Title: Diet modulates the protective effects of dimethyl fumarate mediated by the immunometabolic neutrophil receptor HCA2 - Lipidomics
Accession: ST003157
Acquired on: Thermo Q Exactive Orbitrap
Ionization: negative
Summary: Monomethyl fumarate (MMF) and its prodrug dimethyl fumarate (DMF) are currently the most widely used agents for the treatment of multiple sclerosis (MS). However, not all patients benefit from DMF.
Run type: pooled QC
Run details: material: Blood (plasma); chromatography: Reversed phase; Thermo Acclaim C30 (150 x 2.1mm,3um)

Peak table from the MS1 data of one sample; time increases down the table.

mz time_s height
1461.8574 1236 4.1e4
1529.8445 1236 3.9e4
469.9128 1236 3.8e4
864.8360 1236 3.6e4
781.7496 1236 3.6e4
1121.9218 1239 5.2e5
1163.8948 1239 1.0e5
1231.8804 1239 6.6e4
878.8160 1239 5.3e4
948.8620 1239 4.6e4
1299.8664 1239 4.6e4
1095.9070 1241 3.9e5
966.8505 1241 2.0e5
974.8765 1241 4.0e4
1069.8895 1244 6.0e4
1053.8856 1247 2.0e5
901.7509 1247 1.3e5
927.7666 1247 1.1e5
1004.8656 1247 9.8e4
943.8538 1247 6.1e4
352.8533 1247 4.8e4
366.8686 1247 4.0e4
420.8410 1247 3.7e4
930.8506 1249 2.7e5
1430.0091 1249 5.0e4
297.1530 1249 3.7e4
961.7878 1252 6.7e4
980.8664 1254 6.9e5
904.8352 1254 1.6e5
497.1384 1254 1.1e5
1456.0244 1254 5.6e4
970.8364 1254 5.6e4
996.8227 1254 4.5e4
656.8860 1257 4.8e5
956.8661 1257 4.7e5
602.9139 1257 3.8e5
534.9262 1257 3.3e5
452.9230 1257 3.1e5
724.8735 1257 3.0e5
578.8695 1257 2.2e5
670.9018 1257 2.1e5
325.1847 1257 1.9e5
792.8609 1257 1.8e5
510.8815 1257 1.8e5
646.8574 1257 1.7e5
738.8892 1257 1.6e5
384.9353 1257 1.4e5
316.9475 1257 1.3e5
378.1533 1257 1.3e5
466.9383 1257 1.3e5
860.8487 1257 1.1e5
339.2003 1257 1.1e5
942.8510 1257 1.1e5
714.8445 1257 1.0e5
806.8765 1257 1.0e5
565.1259 1257 1.0e5
592.8852 1257 9.1e4
633.1139 1257 8.6e4
429.1509 1257 8.6e4
782.8323 1257 8.5e4
874.8647 1257 7.9e4
616.9295 1257 7.9e4
537.9008 1257 7.7e4
701.1013 1257 7.6e4
459.3276 1257 7.1e4
580.8666 1257 6.8e4
946.8359 1257 6.7e4
605.8890 1257 6.6e4
524.8973 1257 6.6e4
379.1563 1257 6.1e4
660.8727 1257 5.9e4
621.6195 1257 5.8e4
548.9420 1257 5.7e4
311.2022 1257 5.6e4
564.9369 1257 5.6e4
673.8768 1257 5.1e4
512.8788 1257 4.8e4
769.0889 1257 4.7e4
850.8200 1257 4.7e4
630.8864 1257 4.7e4
648.8548 1257 4.6e4
796.8476 1257 4.4e4
973.8593 1257 4.3e4
918.8076 1257 4.3e4
409.3114 1257 4.2e4
684.9170 1257 4.2e4
1010.8388 1257 4.2e4
351.1343 1257 4.1e4
632.9249 1257 4.0e4
752.9042 1257 4.0e4
698.8741 1257 4.0e4
920.8194 1257 4.0e4
311.1690 1260 1.1e5
1109.9215 1260 1.1e5
950.8787 1260 5.7e4
1006.8769 1260 5.4e4
808.7765 1260 5.0e4
1083.9049 1260 4.5e4
976.8922 1260 4.3e4
918.8504 1263 1.1e5
